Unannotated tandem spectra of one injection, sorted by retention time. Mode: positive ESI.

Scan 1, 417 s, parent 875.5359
• 322.1626;10
• 521.2838;43
• 522.2869;7
• 539.2947;15
• 549.3150;30
• 567.3261;8
• 648.3839;8
• 748.4356;43
• 749.4412;12
• 875.5353;100

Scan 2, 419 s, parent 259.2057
• 69.0705;31
• 85.0652;26
• 119.0857;38
• 123.1169;40
• 145.1010;27
• 159.1168;36
• 161.1322;29
• 175.1481;100
• 201.1637;38
• 259.2054;52

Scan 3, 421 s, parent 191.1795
• 69.0705;22
• 83.0859;13
• 93.0702;18
• 95.0859;64
• 107.0858;36
• 109.1014;32
• 121.1013;70
• 135.1168;56
• 149.1324;16
• 191.1793;100

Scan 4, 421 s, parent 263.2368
• 67.0548;74
• 69.0704;25
• 81.0703;100
• 83.0860;21
• 93.0702;21
• 95.0859;97
• 109.1014;56
• 121.1013;22
• 123.1169;27
• 263.2365;21

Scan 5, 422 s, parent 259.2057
• 69.0705;33
• 71.0497;29
• 119.0857;38
• 123.1169;31
• 145.1010;30
• 159.1168;37
• 161.1324;29
• 175.1481;100
• 201.1638;35
• 259.2054;49

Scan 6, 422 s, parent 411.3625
• 81.0704;39
• 95.0859;100
• 107.0859;60
• 109.1014;50
• 121.1014;60
• 135.1169;38
• 149.1325;51
• 163.1481;86
• 189.1637;40
• 203.1793;28

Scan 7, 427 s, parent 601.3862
• 89.0602;2
• 95.0854;1
• 107.0853;1
• 109.1007;1
• 145.1006;1
• 193.1191;2
• 461.3400;2
• 479.3495;100
• 480.3533;19
• 601.3863;67

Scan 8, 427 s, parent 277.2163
• 67.0547;37
• 71.0860;40
• 79.0546;57
• 81.0703;64
• 93.0702;100
• 95.0858;51
• 107.0857;74
• 121.1012;66
• 135.1166;78
• 149.1322;29

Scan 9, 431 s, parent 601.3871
• 81.0703;4
• 89.0602;6
• 93.0701;3
• 95.0860;5
• 109.1015;4
• 121.1014;4
• 147.0439;3
• 479.3497;100
• 480.3538;18
• 601.3862;62

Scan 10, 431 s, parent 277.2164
• 67.0550;49
• 69.0706;53
• 79.0548;50
• 81.0341;42
• 81.0705;58
• 93.0704;100
• 95.0861;47
• 107.0859;62
• 121.1016;49
• 135.1171;45

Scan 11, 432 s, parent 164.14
• 72.9377;21
• 90.9482;9
• 99.9484;2
• 107.0859;2
• 113.9639;75
• 115.9432;2
• 131.9743;23
• 140.9844;2
• 147.0443;2
• 164.1434;100

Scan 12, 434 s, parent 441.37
• 81.0704;57
• 95.0859;100
• 107.0858;74
• 109.1014;97
• 121.1013;75
• 123.1169;51
• 133.1013;59
• 135.1168;62
• 147.1168;91
• 203.1792;75

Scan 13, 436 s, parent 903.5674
• 322.1625;7
• 350.1936;8
• 549.3149;55
• 550.3179;9
• 567.3254;14
• 577.3467;14
• 676.4163;9
• 776.4670;40
• 777.4710;11
• 903.5668;100

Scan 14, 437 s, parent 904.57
• 322.1623;15
• 350.1937;14
• 549.3149;77
• 550.3179;33
• 567.3258;19
• 577.3463;16
• 676.4136;12
• 776.4670;42
• 777.4702;31
• 904.5696;100

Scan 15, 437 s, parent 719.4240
• 94.0268;2
• 163.0478;1
• 301.1770;1
• 370.1987;8
• 371.2013;1
• 441.2360;20
• 442.2390;3
• 663.3676;1
• 719.4241;100

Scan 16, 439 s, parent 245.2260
• 95.0858;39
• 109.1013;38
• 121.1012;32
• 135.1167;30
• 149.1323;33
• 161.1322;29
• 163.1478;42
• 175.1479;48
• 189.1635;51
• 245.2260;100

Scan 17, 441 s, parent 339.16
• 159.0116;24
• 171.0113;24
• 172.9908;27
• 176.9857;53
• 187.0064;38
• 189.0061;19
• 191.0013;100
• 201.0223;20
• 205.0173;25
• 227.0380;20

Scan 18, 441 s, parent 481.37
• 81.0706;1
• 89.0604;1
• 355.2252;4
• 356.2289;1
• 481.3653;100

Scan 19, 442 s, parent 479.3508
• 63.8369;1
• 63.8407;2
• 81.0703;1
• 355.2238;3
• 479.3499;100

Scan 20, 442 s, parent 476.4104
• 95.0862;51
• 107.0861;42
• 109.1016;37
• 121.1016;61
• 135.1172;52
• 177.1641;84
• 189.1643;42
• 191.1796;34
• 203.1800;100
• 233.1901;33

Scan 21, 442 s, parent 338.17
• 157.0162;19
• 169.0163;20
• 170.9956;30
• 174.9905;56
• 176.9859;24
• 185.0113;38
• 187.0069;19
• 189.0060;100
• 191.0013;43
• 203.0219;21

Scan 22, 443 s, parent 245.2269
• 81.0704;47
• 95.0859;54
• 119.0857;51
• 121.1014;44
• 133.1013;67
• 147.1168;58
• 161.1324;61
• 163.1479;35
• 175.1481;48
• 245.2263;100

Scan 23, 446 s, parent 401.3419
• 81.0704;78
• 93.0703;65
• 95.0859;100
• 107.0859;67
• 109.1015;83
• 121.1014;45
• 135.1169;64
• 147.1169;37
• 149.1325;39
• 283.2634;37

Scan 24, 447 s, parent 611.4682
• 67.0549;75
• 81.0704;100
• 93.0703;71
• 95.0860;98
• 107.0859;53
• 109.1015;52
• 119.0857;51
• 121.1014;60
• 133.1013;52
• 147.1169;53

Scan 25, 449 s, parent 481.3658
• 81.0704;14
• 89.0601;37
• 93.0701;10
• 95.0859;15
• 107.0859;13
• 109.1014;12
• 121.1012;10
• 133.0859;15
• 135.1173;8
• 481.3651;100

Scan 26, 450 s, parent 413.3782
• 69.0706;63
• 81.0705;78
• 95.0861;97
• 107.0860;51
• 109.1016;59
• 121.1015;57
• 133.1014;46
• 147.1171;50
• 159.1170;100
• 161.1326;46

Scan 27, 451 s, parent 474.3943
• 95.0858;83
• 107.0860;55
• 109.1015;82
• 119.0858;49
• 121.1014;68
• 159.1168;64
• 177.1638;100
• 187.1481;56
• 189.1639;58
• 201.1639;52

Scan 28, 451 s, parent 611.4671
• 67.0548;70
• 81.0703;100
• 93.0702;70
• 95.0859;97
• 107.0857;56
• 119.0856;56
• 121.1013;60
• 133.1011;57
• 145.1011;52
• 147.1168;50

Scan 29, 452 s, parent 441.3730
• 69.0704;7
• 81.0704;9
• 95.0859;13
• 107.0858;9
• 109.1014;11
• 121.1013;10
• 123.1169;72
• 135.1168;9
• 233.1899;100
• 234.1931;11

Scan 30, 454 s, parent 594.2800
• 447.2158;5
• 460.2253;14
• 461.2320;18
• 462.2371;7
• 492.2553;5
• 505.2205;10
• 533.2556;100
• 534.2585;66
• 535.2621;8
• 594.2798;58

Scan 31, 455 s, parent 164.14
• 72.9378;19
• 90.9482;9
• 95.0496;4
• 99.9486;2
• 107.0859;2
• 113.9641;75
• 114.9663;2
• 131.9745;22
• 147.0443;3
• 164.1436;100

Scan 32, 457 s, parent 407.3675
• 81.0704;67
• 95.0859;100
• 107.0859;49
• 109.1014;87
• 121.1014;74
• 123.1170;54
• 133.1011;38
• 135.1168;48
• 161.1324;42
• 203.1794;44

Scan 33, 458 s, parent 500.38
• 81.0704;6
• 95.0859;5
• 107.0861;3
• 109.1016;4
• 121.1018;3
• 193.1213;3
• 263.1617;100
• 264.1650;31
• 345.2403;11
• 346.2454;5

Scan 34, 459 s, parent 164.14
• 72.9377;19
• 90.9480;8
• 99.9484;2
• 107.0857;2
• 113.9639;72
• 115.9430;2
• 131.9742;22
• 147.0441;3
• 154.9902;2
• 164.1433;100

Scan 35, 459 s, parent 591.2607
• 81.0704;3
• 410.3501;5
• 472.2248;3
• 475.2520;3
• 485.2314;2
• 487.2482;6
• 503.2523;4
• 531.2392;100
• 532.2426;26
• 591.2601;42

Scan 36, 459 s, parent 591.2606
• 472.2255;4
• 473.2317;4
• 475.2501;4
• 487.2495;7
• 488.2552;4
• 503.2529;5
• 531.2391;100
• 532.2424;65
• 533.2475;10
• 591.2599;52

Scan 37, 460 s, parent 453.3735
• 81.0705;43
• 95.0860;71
• 107.0860;50
• 109.1015;61
• 121.1015;62
• 123.1171;60
• 135.1169;60
• 147.1171;36
• 149.1326;35
• 231.1746;100

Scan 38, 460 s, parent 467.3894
• 81.0705;67
• 95.0860;98
• 107.0860;58
• 109.1016;92
• 121.1014;69
• 123.1171;50
• 135.1170;59
• 147.1171;52
• 161.1326;55
• 203.1797;100

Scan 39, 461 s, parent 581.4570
• 95.0859;44
• 107.0857;73
• 109.1014;100
• 119.0855;32
• 121.1013;47
• 133.1012;33
• 135.1169;39
• 147.1167;39
• 173.1323;36
• 203.1793;40

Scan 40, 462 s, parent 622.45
• 63.9054;6
• 81.0697;2
• 95.0857;4
• 107.0859;3
• 109.1014;3
• 461.3383;2
• 479.3496;100
• 480.3531;61
• 481.3569;6
• 622.4525;81

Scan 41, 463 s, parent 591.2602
• 459.2187;3
• 473.2330;4
• 487.2495;11
• 503.2418;4
• 531.2390;82
• 532.2433;25
• 547.2733;4
• 562.2227;3
• 563.2727;3
• 591.2596;100

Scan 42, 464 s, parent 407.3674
• 81.0704;55
• 95.0859;100
• 107.0858;51
• 109.1014;76
• 121.1013;56
• 123.1169;50
• 133.1011;36
• 135.1169;39
• 147.1167;35
• 149.1324;38

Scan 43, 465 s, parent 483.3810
• 81.0704;7
• 89.0601;10
• 93.0704;5
• 95.0859;6
• 107.0854;4
• 109.1013;5
• 121.1016;4
• 133.1015;3
• 135.1172;4
• 483.3811;100

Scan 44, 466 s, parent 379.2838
• 93.0703;20
• 95.0858;6
• 105.0701;6
• 107.0858;44
• 121.0649;13
• 133.1013;51
• 135.1168;20
• 161.0961;47
• 179.1066;100
• 180.1098;8

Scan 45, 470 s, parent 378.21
• 255.0673;7
• 257.0838;8
• 333.1512;26
• 335.1673;100
• 336.1691;16
• 337.1829;56
• 338.1845;7
• 353.1777;16
• 355.1938;42
• 356.1963;7

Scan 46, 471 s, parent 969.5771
• 347.0949;18
• 405.1366;26
• 497.3088;31
• 551.2831;44
• 659.3616;78
• 660.3653;15
• 713.3357;100
• 714.3389;22
• 807.5226;36
• 969.5760;69

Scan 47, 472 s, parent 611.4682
• 67.0548;72
• 81.0703;100
• 93.0702;69
• 95.0858;87
• 107.0857;61
• 119.0856;52
• 121.1012;53
• 133.1011;51
• 147.1167;52
• 159.1167;48

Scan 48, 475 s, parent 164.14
• 72.9378;22
• 90.9482;7
• 99.9485;2
• 107.0860;2
• 113.9640;83
• 114.9658;2
• 115.9433;2
• 131.9744;21
• 133.9536;2
• 164.1435;100

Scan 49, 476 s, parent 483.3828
• 69.0705;47
• 81.0704;100
• 93.0703;31
• 95.0859;90
• 107.0858;40
• 109.1015;61
• 121.1013;41
• 123.1169;35
• 135.1169;30
• 149.1324;29

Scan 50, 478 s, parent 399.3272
• 69.0706;56
• 81.0705;90
• 93.0704;62
• 95.0860;100
• 107.0859;76
• 109.1016;88
• 121.1015;60
• 133.1013;46
• 135.1170;49
• 147.1170;47

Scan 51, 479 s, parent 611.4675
• 67.0549;62
• 81.0704;100
• 93.0702;69
• 95.0859;86
• 107.0859;60
• 109.1014;49
• 119.0856;52
• 121.1014;55
• 133.1013;54
• 147.1167;48

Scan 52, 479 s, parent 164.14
• 72.9377;18
• 90.9481;6
• 99.9484;1
• 107.0858;3
• 113.9639;65
• 115.9432;1
• 131.9743;16
• 133.9536;1
• 147.0439;2
• 164.1434;100

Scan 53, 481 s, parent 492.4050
• 67.0549;54
• 69.0705;55
• 81.0704;100
• 93.0702;62
• 95.0859;70
• 105.0702;44
• 107.0859;62
• 109.1015;66
• 119.0856;49
• 133.1012;33

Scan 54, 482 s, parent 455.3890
• 69.0705;100
• 83.0860;40
• 95.0860;54
• 107.0859;42
• 109.1014;57
• 121.1014;43
• 135.1169;43
• 147.1168;83
• 233.1900;58
• 455.3874;64

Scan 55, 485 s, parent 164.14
• 72.9378;10
• 90.9482;3
• 107.0859;1
• 113.9640;37
• 115.9434;1
• 122.0715;1
• 131.9744;10
• 135.1043;1
• 147.0440;4
• 164.1435;100

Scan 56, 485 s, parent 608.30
• 447.2174;5
• 460.2252;15
• 461.2325;23
• 462.2364;11
• 474.2403;5
• 505.2167;4
• 547.2711;100
• 548.2744;91
• 549.2771;11
• 608.2954;53

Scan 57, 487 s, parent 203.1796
• 95.0860;34
• 105.0703;37
• 107.0859;23
• 109.1015;57
• 119.0858;82
• 121.1014;27
• 133.1013;50
• 147.1169;100
• 161.1326;30
• 203.1796;59

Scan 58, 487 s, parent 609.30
• 81.0694;5
• 109.1004;6
• 460.2231;5
• 461.2299;13
• 462.2374;15
• 474.2372;5
• 547.2739;7
• 548.2755;100
• 549.2783;38
• 609.2997;24

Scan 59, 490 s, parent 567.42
• 81.0704;44
• 93.0703;50
• 105.0702;60
• 107.0858;52
• 119.0857;100
• 121.1013;51
• 133.1012;75
• 145.1012;94
• 157.1012;57
• 159.1168;46

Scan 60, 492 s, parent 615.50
• 67.0549;65
• 69.0705;67
• 81.0704;100
• 93.0703;69
• 95.0860;94
• 119.0856;55
• 121.1014;59
• 133.1013;58
• 147.1168;63
• 259.2055;57

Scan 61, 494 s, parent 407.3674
• 69.0705;52
• 81.0704;65
• 95.0860;100
• 107.0859;66
• 109.1015;91
• 121.1014;57
• 123.1170;54
• 133.1013;47
• 135.1169;51
• 147.1169;40

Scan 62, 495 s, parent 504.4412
• 69.0705;54
• 81.0704;100
• 93.0704;36
• 95.0860;76
• 107.0858;52
• 109.1014;66
• 119.0853;31
• 121.1013;31
• 135.1165;32
• 147.1169;28

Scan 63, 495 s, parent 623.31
• 460.2217;6
• 461.2297;13
• 462.2361;16
• 474.2383;5
• 534.2554;13
• 561.2884;7
• 562.2898;100
• 563.2927;37
• 594.2764;10
• 623.3138;18

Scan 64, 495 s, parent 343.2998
• 69.0705;62
• 81.0704;76
• 93.0703;37
• 95.0859;89
• 107.0858;61
• 109.1015;100
• 121.1014;92
• 123.1170;38
• 135.1169;58
• 147.1168;41

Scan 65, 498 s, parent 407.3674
• 69.0705;50
• 81.0703;79
• 95.0859;100
• 107.0858;62
• 109.1014;88
• 121.1013;58
• 123.1169;49
• 133.1012;42
• 135.1168;53
• 147.1168;46

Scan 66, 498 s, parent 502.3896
• 69.0704;21
• 79.0547;13
• 81.0704;100
• 93.0702;17
• 95.0859;41
• 107.0858;17
• 109.0650;25
• 109.1014;16
• 121.1013;18
• 137.1323;10

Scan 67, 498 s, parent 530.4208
• 67.0547;50
• 69.0705;47
• 81.0703;100
• 93.0703;49
• 95.0859;99
• 107.0859;56
• 109.1013;81
• 121.1010;62
• 145.1012;45
• 530.4181;61

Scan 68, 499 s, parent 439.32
• 69.0706;36
• 81.0703;48
• 95.0859;100
• 107.0858;49
• 109.1015;85
• 121.1013;59
• 123.1169;36
• 135.1168;46
• 147.1168;36
• 149.1323;34

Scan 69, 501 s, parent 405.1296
• 253.0972;11
• 271.1078;7
• 281.0921;35
• 299.1027;12
• 309.0869;100
• 310.0900;12
• 311.1028;14
• 327.0976;11
• 337.0817;12
• 355.0926;15

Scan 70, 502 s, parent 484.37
• 81.0701;1
• 199.0938;1
• 484.3694;100

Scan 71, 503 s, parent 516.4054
• 69.0705;23
• 79.0547;16
• 81.0704;100
• 93.0703;22
• 95.0859;42
• 107.0858;20
• 109.0650;35
• 109.1014;25
• 121.1013;25
• 135.1167;13

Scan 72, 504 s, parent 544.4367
• 69.0704;34
• 81.0702;100
• 93.0700;63
• 95.0858;99
• 107.0858;62
• 109.1008;50
• 119.0860;54
• 121.1012;71
• 133.1009;29
• 159.1168;33

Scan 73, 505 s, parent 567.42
• 81.0703;53
• 93.0703;65
• 105.0702;74
• 107.0858;64
• 119.0857;100
• 121.1013;66
• 133.1012;73
• 145.1011;98
• 157.1011;55
• 159.1167;45

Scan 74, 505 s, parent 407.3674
• 81.0705;62
• 95.0860;100
• 107.0859;60
• 109.1015;95
• 121.1014;70
• 123.1170;49
• 135.1170;55
• 147.1170;41
• 161.1325;48
• 203.1797;44

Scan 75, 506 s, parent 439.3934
• 81.0705;70
• 95.0860;100
• 107.0859;75
• 109.1015;94
• 121.1014;83
• 123.1170;48
• 133.1014;50
• 135.1169;62
• 147.1170;48
• 149.1326;48

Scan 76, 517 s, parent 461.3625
• 57.0705;82
• 69.0704;59
• 71.0861;66
• 81.0703;100
• 83.0859;46
• 95.0859;75
• 109.1013;55
• 137.0596;98
• 173.0959;67
• 187.1117;57

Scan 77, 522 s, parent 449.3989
• 57.0706;43
• 69.0705;41
• 71.0861;44
• 83.0860;49
• 97.1015;56
• 137.0960;45
• 139.0754;100
• 165.0910;61
• 403.3934;76
• 431.3893;57

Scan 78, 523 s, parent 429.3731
• 57.0706;56
• 69.0704;54
• 71.0861;53
• 81.0703;100
• 95.0858;81
• 109.1014;53
• 165.0909;95
• 175.1117;55
• 311.2939;59
• 429.3727;64

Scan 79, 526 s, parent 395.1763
• 57.0710;4
• 69.0711;4
• 81.0710;3
• 89.0610;6
• 98.0976;100
• 99.1010;4
• 109.1023;3
• 182.1555;15
• 311.1196;50
• 312.1218;5

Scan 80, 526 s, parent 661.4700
• 67.0553;54
• 81.0710;38
• 83.0868;23
• 95.0867;50
• 109.1022;100
• 119.0869;23
• 173.1187;24
• 195.1008;49
• 405.2287;91
• 489.3580;74

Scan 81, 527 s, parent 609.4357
• 81.0710;58
• 93.0711;61
• 105.0710;63
• 107.0867;68
• 109.1024;53
• 119.0867;98
• 121.1023;89
• 133.1023;76
• 145.1024;100
• 159.1181;49

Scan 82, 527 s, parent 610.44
• 81.0711;55
• 105.0710;60
• 107.0867;68
• 119.0867;100
• 121.1023;89
• 133.1023;82
• 145.1024;92
• 157.1025;54
• 159.1181;53
• 311.2969;65

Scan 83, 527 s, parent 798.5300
• 61.0296;20
• 67.0553;21
• 81.0710;30
• 85.0296;27
• 91.0401;30
• 93.0709;18
• 95.0867;29
• 97.0296;19
• 519.2972;100
• 520.3005;48

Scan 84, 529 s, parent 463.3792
• 57.0707;62
• 69.0705;71
• 71.0861;52
• 83.0860;55
• 97.1016;46
• 125.0599;69
• 127.0392;52
• 137.0598;66
• 139.0754;52
• 177.0911;100

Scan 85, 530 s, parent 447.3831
• 57.0706;33
• 64.0807;16
• 71.0861;30
• 83.0496;83
• 85.1016;22
• 121.0649;42
• 127.0754;27
• 139.0752;100
• 163.0753;29
• 181.0858;39

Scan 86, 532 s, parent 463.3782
• 57.0706;38
• 69.0705;40
• 71.0861;24
• 83.0860;34
• 97.1016;24
• 137.0596;26
• 139.0753;48
• 177.0910;100
• 179.0702;27
• 445.3683;29

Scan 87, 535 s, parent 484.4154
• 69.0705;72
• 81.0704;100
• 93.0703;37
• 95.0860;49
• 107.0860;35
• 109.1014;41
• 110.0967;53
• 119.0858;23
• 121.1012;32
• 135.1169;21

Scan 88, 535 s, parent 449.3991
• 57.0706;45
• 69.0704;45
• 71.0862;42
• 83.0860;64
• 97.1014;56
• 137.0961;40
• 139.0753;100
• 165.0908;44
• 403.3933;84
• 431.3879;62

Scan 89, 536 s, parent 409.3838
• 69.0706;84
• 81.0704;96
• 83.0861;43
• 95.0860;100
• 107.0859;42
• 109.1015;89
• 121.1015;51
• 123.1170;46
• 135.1171;43
• 149.1326;32

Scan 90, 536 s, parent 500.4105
• 69.0706;68
• 81.0704;100
• 84.0813;47
• 93.0703;59
• 95.0861;63
• 107.0860;68
• 109.1015;37
• 121.1015;42
• 133.1013;33
• 150.1275;40

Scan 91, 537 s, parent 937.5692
• 533.2191;28
• 537.2506;65
• 555.2610;35
• 571.2557;89
• 572.2626;100
• 573.2676;20
• 581.2394;22
• 599.2504;78
• 600.2540;18
• 641.2594;17

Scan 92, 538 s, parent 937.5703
• 533.2184;17
• 537.2509;48
• 538.2543;31
• 555.2606;30
• 571.2560;74
• 572.2622;100
• 573.2665;39
• 581.2410;18
• 599.2505;55
• 600.2544;35

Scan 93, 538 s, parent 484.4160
• 69.0705;69
• 81.0704;87
• 93.0702;54
• 95.0860;58
• 107.0858;44
• 109.1015;38
• 110.0968;100
• 119.0856;26
• 121.1013;31
• 135.1167;26

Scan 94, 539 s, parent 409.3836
• 69.0705;74
• 81.0704;79
• 83.0862;35
• 95.0860;100
• 107.0858;41
• 109.1015;86
• 121.1014;44
• 123.1170;54
• 135.1169;45
• 149.1326;35

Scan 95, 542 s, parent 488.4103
• 57.0706;14
• 69.0705;5
• 71.0861;10
• 81.0704;5
• 85.1016;7
• 149.0962;7
• 165.0909;100
• 166.0942;6
• 177.0908;14
• 191.1065;6

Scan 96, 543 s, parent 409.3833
• 69.0706;69
• 81.0705;92
• 83.0861;38
• 95.0860;100
• 107.0860;41
• 109.1015;84
• 121.1014;55
• 123.1171;54
• 135.1169;45
• 161.1325;33

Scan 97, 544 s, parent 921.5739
• 519.2396;18
• 537.2502;27
• 549.2502;28
• 565.2450;100
• 566.2480;25
• 583.2550;29
• 593.2399;55
• 594.2433;14
• 625.2659;41
• 643.2762;20

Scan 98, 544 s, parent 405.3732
• 57.0706;48
• 71.0862;44
• 83.0860;34
• 139.0753;100
• 151.1117;34
• 167.1067;49
• 181.1223;70
• 195.1379;78
• 209.1534;55
• 405.3731;54

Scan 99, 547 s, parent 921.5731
• 519.2396;14
• 537.2501;30
• 549.2515;26
• 565.2452;100
• 566.2474;23
• 582.2449;24
• 583.2545;38
• 593.2401;54
• 625.2662;39
• 643.2761;30

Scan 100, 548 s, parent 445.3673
• 57.0706;73
• 69.0705;100
• 71.0861;60
• 81.0704;57
• 83.0860;75
• 97.1015;63
• 139.0751;56
• 151.0753;74
• 165.0909;81
• 179.0702;96

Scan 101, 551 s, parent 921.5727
• 537.2495;70
• 555.2628;30
• 565.2441;92
• 582.2456;25
• 583.2545;100
• 584.2596;33
• 593.2389;54
• 625.2658;63
• 643.2756;95
• 644.2798;24

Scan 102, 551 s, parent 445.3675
• 57.0706;39
• 69.0705;56
• 71.0861;27
• 83.0860;35
• 97.1017;28
• 151.0754;73
• 164.0832;23
• 165.0911;100
• 177.0910;26
• 203.1066;43

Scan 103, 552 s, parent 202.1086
• 79.0295;6
• 93.0452;5
• 119.0605;3
• 120.0557;14
• 121.0640;5
• 134.0713;4
• 161.0821;100
• 162.0859;6
• 179.0927;6
• 202.1089;11

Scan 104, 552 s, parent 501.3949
• 57.0706;19
• 69.0704;15
• 165.0909;32
• 189.0909;22
• 191.1066;58
• 203.1066;39
• 207.1018;27
• 217.1222;17
• 219.1014;100
• 259.1332;13

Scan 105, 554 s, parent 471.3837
• 57.0706;29
• 81.0703;36
• 165.0910;85
• 173.0960;24
• 177.0910;30
• 179.1066;28
• 189.0910;27
• 201.0911;64
• 207.1016;100
• 247.1328;46

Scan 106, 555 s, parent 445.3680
• 57.0705;75
• 69.0705;100
• 71.0862;53
• 81.0704;65
• 83.0860;90
• 95.0859;50
• 97.1015;52
• 139.0753;96
• 151.0752;49
• 165.0909;70

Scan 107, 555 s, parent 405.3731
• 57.0705;26
• 71.0860;28
• 93.0701;55
• 95.0858;44
• 111.0805;37
• 139.0751;100
• 153.0907;47
• 167.1064;36
• 181.1220;30
• 405.3723;38

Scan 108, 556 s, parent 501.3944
• 57.0706;17
• 69.0705;18
• 165.0910;23
• 189.0908;26
• 191.1066;56
• 203.1067;41
• 207.1014;28
• 217.1222;18
• 219.1015;100
• 259.1334;16

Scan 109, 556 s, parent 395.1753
• 57.0705;2
• 81.0703;3
• 95.0858;5
• 98.0968;100
• 99.0999;4
• 147.1166;2
• 182.1539;17
• 311.1170;55
• 312.1202;6
• 395.1756;4

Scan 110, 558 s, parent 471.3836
• 57.0705;40
• 71.0861;32
• 81.0703;35
• 165.0909;96
• 173.0959;38
• 177.0909;35
• 179.1065;41
• 201.0908;82
• 207.1014;100
• 247.1328;60

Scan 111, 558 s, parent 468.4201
• 63.8856;26
• 69.0705;84
• 81.0704;100
• 93.0702;31
• 95.0859;54
• 107.0858;34
• 109.1015;31
• 110.0967;61
• 121.1014;27
• 135.1166;27

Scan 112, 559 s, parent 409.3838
• 69.0706;72
• 81.0705;100
• 95.0860;95
• 107.0859;46
• 109.1016;91
• 121.1015;50
• 123.1171;52
• 135.1171;39
• 137.1326;31
• 149.1326;45

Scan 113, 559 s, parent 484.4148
• 64.0156;42
• 69.0704;75
• 81.0703;100
• 84.0812;81
• 93.0702;43
• 95.0859;50
• 107.0859;40
• 109.1014;48
• 121.1012;44
• 135.1168;32

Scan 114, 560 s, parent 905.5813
• 493.2238;6
• 494.2298;4
• 507.2402;5
• 567.2617;94
• 568.2648;21
• 595.2569;19
• 596.2606;5
• 626.2752;28
• 627.2823;100
• 628.2859;23

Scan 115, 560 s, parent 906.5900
• 493.2247;7
• 567.2623;94
• 568.2656;49
• 569.2689;7
• 595.2570;19
• 596.2606;11
• 626.2761;25
• 627.2828;100
• 628.2864;59
• 629.2899;8

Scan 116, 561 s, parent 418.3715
• 57.0707;6
• 71.0862;5
• 150.0677;68
• 151.0753;100
• 152.0789;57
• 153.0801;9
• 178.0946;5
• 191.1068;31
• 192.1102;28
• 418.3729;8

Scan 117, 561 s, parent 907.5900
• 494.2280;9
• 567.2610;56
• 568.2640;96
• 569.2674;29
• 595.2563;10
• 596.2588;20
• 626.2744;12
• 627.2803;68
• 628.2849;100
• 629.2879;34

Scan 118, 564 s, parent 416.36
• 57.0706;8
• 71.0861;6
• 149.0963;5
• 150.0675;36
• 151.0753;100
• 152.0787;10
• 163.0753;5
• 177.0909;13
• 191.1066;29
• 416.3646;10

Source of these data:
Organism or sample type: Euphorbiaceae
Mass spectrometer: Q-Exactive Plus
Preparation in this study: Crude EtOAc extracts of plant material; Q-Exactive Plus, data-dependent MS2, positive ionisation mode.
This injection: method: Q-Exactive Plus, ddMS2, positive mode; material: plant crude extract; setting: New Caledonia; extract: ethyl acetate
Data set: New Caledonian Euphorbiaceae part1
